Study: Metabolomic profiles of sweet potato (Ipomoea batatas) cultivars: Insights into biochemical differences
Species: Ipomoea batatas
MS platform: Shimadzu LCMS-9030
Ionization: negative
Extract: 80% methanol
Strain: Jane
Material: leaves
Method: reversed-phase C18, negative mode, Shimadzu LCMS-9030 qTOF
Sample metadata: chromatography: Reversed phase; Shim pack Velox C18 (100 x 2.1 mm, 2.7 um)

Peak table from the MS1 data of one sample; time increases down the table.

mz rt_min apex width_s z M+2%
354.390 3.53 1.2e3 5 2 -
355.205 3.53 1.0e3 5 - -
354.484 3.53 1.0e3 5 - -
353.443 3.53 9.3e2 3 - -
354.813 3.53 9.1e2 4 - -
838.198 3.54 1.4e3 7 - -
353.760 3.54 1.3e3 2 - -
353.814 3.54 1.1e3 2 - -
354.513 3.54 9.5e2 4 - -
715.172 3.54 2.8e3 5 1 -
435.070 3.54 1.7e3 8 - -
515.122 3.55 3.6e3 7 - -
708.323 3.55 1.6e3 2 - -
354.344 3.55 1.5e3 4 - -
354.366 3.55 1.4e3 5 - -
387.128 3.55 1.2e3 6 - -
461.167 3.55 2.0e3 5 1 -
353.416 3.55 1.6e3 3 - -
599.201 3.55 1.5e3 3 - -
473.043 3.55 9.0e2 6 - -
353.923 3.55 8.9e2 2 - -
733.141 3.55 2.7e3 4 1 37
663.141 3.55 2.3e3 5 1 -
353.555 3.55 1.6e3 3 - -
487.241 3.55 1.3e3 4 - -
784.151 3.56 3.2e3 5 1 -
505.156 3.56 1.8e3 4 - -
659.202 3.56 1.4e3 3 - -
353.994 3.56 1.2e3 2 - -
756.178 3.56 1.0e3 3 - -
907.192 3.56 9.6e2 4 - -
404.150 3.56 2.9e3 5 1 -
353.634 3.56 1.2e3 1 - -
353.221 3.57 3.6e3 4 - -
715.133 3.57 2.4e3 3 - -
353.677 3.57 2.0e3 1 - -
267.066 3.57 1.6e3 5 - -
837.192 3.57 1.4e3 7 - -
631.135 3.57 1.2e3 5 - -
738.170 3.57 1.2e3 3 1 -
455.035 3.57 9.3e2 4 - -
648.185 3.57 9.1e2 8 - -
336.109 3.57 1.9e3 4 - -
443.157 3.57 9.6e2 8 - -
637.200 3.57 9.2e2 3 - -
269.082 3.58 2.0e3 5 - -
889.186 3.58 1.6e3 9 - -
532.258 3.58 1.3e3 2 - -
663.177 3.58 1.1e3 5 - -
735.158 3.58 1.1e3 2 - -
315.084 3.58 9.4e2 1 - -
361.128 3.58 9.1e2 4 - -
437.146 3.58 3.2e3 4 - -
359.077 3.58 2.6e3 4 1 -
509.132 3.58 1.5e3 5 - -
305.107 3.58 1.5e3 5 - -
876.210 3.58 1.4e3 7 - -
533.234 3.58 1.4e3 6 - -
716.136 3.58 1.0e3 3 - -
353.385 3.58 8.8e2 1 - -
391.140 3.59 2.6e3 4 - -
393.038 3.59 1.9e3 5 1 64
461.071 3.59 9.8e2 3 - -
556.115 3.59 9.3e2 6 - -
425.050 3.59 8.8e2 5 - -
531.272 3.59 1.9e3 4 - -
338.096 3.59 1.7e3 4 - -
797.159 3.59 1.1e3 3 - -
732.178 3.59 9.7e2 6 - -
875.207 3.59 2.8e3 6 - -
585.631 3.59 1.1e3 6 - -
692.167 3.59 1.0e3 2 - -
428.148 3.59 9.9e2 5 - -
824.207 3.60 2.8e3 4 - -
353.284 3.60 1.4e3 1 - -
441.061 3.60 9.6e2 4 - -
373.130 3.60 9.5e2 4 - -
652.167 3.60 1.6e3 4 1 -
622.169 3.60 1.4e3 4 - -
423.132 3.60 1.2e3 3 - -
893.207 3.60 1.1e3 5 - -
233.067 3.60 9.1e2 4 - -
617.192 3.60 3.2e3 4 1 -
888.230 3.60 2.3e3 10 1 -
623.317 3.60 1.4e3 3 - -
246.077 3.60 1.2e3 6 - -
442.101 3.60 1.1e3 6 - -
609.185 3.60 9.1e2 3 - -
319.086 3.61 2.2e3 7 - -
433.209 3.61 1.8e3 5 - -
441.094 3.61 1.5e3 5 - -
679.172 3.61 1.5e3 5 - -
825.210 3.61 1.4e3 4 - -
425.167 3.61 2.5e3 4 1 -
892.203 3.61 2.2e3 6 - -
797.233 3.61 1.8e3 4 - -
623.174 3.61 1.4e3 4 - -
498.604 3.61 1.2e3 10 2 -
315.087 3.61 1.0e3 3 - -
435.105 3.61 2.4e3 4 - -
659.094 3.61 1.8e3 4 1 -
769.207 3.61 1.5e3 4 1 -
445.095 3.61 1.3e3 7 - -
361.150 3.61 9.6e2 3 - -
705.168 3.62 3.3e3 12 1 -
853.222 3.62 1.6e3 7 - -
665.173 3.62 1.1e3 3 - -
696.319 3.62 1.1e3 1 - -
973.227 3.62 9.2e2 3 - -
321.101 3.62 3.5e3 4 - -
609.143 3.62 1.4e3 2 - -
798.235 3.62 9.0e2 2 - -
795.219 3.63 2.5e3 4 1 -
353.209 3.63 2.3e3 1 - -
383.099 3.63 2.2e3 8 - -
433.598 3.63 1.2e3 9 - -
988.254 3.63 1.1e3 5 - -
427.124 3.63 1.8e3 5 - -
389.089 3.63 1.3e3 5 - -
387.270 3.63 1.3e3 1 - -
696.291 3.63 1.1e3 2 - -
353.184 3.63 9.6e2 3 - -
583.205 3.63 9.4e2 4 - -
703.155 3.63 8.9e2 7 - -
353.200 3.63 3.2e3 4 - -
745.236 3.63 2.0e3 4 1 -
609.147 3.63 1.2e3 6 1 -
545.139 3.63 1.1e3 3 - -
566.150 3.63 1.0e3 4 - -
839.225 3.63 9.9e2 8 - -
617.118 3.64 9.2e2 7 - -
533.262 3.64 3.2e3 1 - -
455.101 3.64 2.6e3 6 - -
401.143 3.64 1.5e3 4 - -
651.270 3.64 1.4e3 3 - -
689.137 3.64 1.4e3 7 - -
388.272 3.64 1.2e3 3 - -
606.290 3.64 1.0e3 4 - -
998.216 3.64 2.1e3 10 1 -
696.324 3.64 1.4e3 4 - -
763.243 3.64 1.2e3 4 - -
471.115 3.64 1.1e3 5 - -
380.165 3.65 2.6e3 4 - -
491.124 3.65 1.4e3 2 - -
870.382 3.65 1.0e3 3 - -
690.147 3.65 1.0e3 4 - -
523.123 3.65 1.9e3 2 - -
341.091 3.65 1.9e3 5 - -
741.262 3.65 1.2e3 3 - -
563.088 3.65 9.6e2 4 - -
775.340 3.66 2.3e3 3 1 -
797.323 3.66 1.9e3 3 1 -
678.168 3.66 1.1e3 3 - -
733.159 3.66 9.4e2 3 - -
691.265 3.66 9.3e2 2 - -
777.260 3.66 8.8e2 3 - -
469.139 3.66 1.4e3 7 - -
429.236 3.66 1.0e3 5 - -
467.160 3.66 1.6e3 7 - -
837.225 3.66 1.6e3 5 1 -
668.157 3.66 1.3e3 9 - -
353.209 3.66 1.2e3 4 - -
719.149 3.66 8.9e2 8 - -
692.670 3.67 1.4e3 8 - -
759.273 3.67 1.1e3 3 - -
661.161 3.67 1.1e3 5 - -
523.621 3.67 1.0e3 8 - -
477.141 3.67 1.0e3 4 - -
629.061 3.67 9.2e2 2 - -
835.215 3.67 1.6e3 4 - -
533.241 3.67 1.3e3 2 - -
657.188 3.67 1.3e3 5 - -
307.080 3.67 1.3e3 4 - -
353.194 3.67 1.2e3 1 - -
638.246 3.67 1.0e3 2 - -
756.282 3.67 9.7e2 3 - -
629.088 3.68 1.9e3 1 - -
666.647 3.68 1.6e3 7 - -
857.217 3.68 1.2e3 9 - -
825.206 3.68 9.9e2 3 - -
605.143 3.68 3.1e3 6 1 -
473.130 3.68 2.3e3 5 - -
491.139 3.68 1.7e3 4 - -
725.174 3.68 1.7e3 5 - -
533.264 3.68 1.5e3 3 - -
433.104 3.68 2.8e3 2 - -
755.278 3.68 2.1e3 3 - -
667.654 3.68 1.9e3 8 - -
387.270 3.68 1.0e3 2 - -
869.351 3.68 9.6e2 5 - -
618.186 3.68 9.3e2 3 - -
636.128 3.68 9.1e2 3 - -
679.208 3.69 1.8e3 3 - -
207.051 3.69 1.1e3 4 - -
545.045 3.69 1.0e3 4 - -
739.200 3.69 9.1e2 1 - -
206.082 3.69 2.3e3 4 - -
365.182 3.69 1.8e3 4 - -
397.114 3.69 1.8e3 4 - -
735.215 3.69 1.5e3 3 1 -
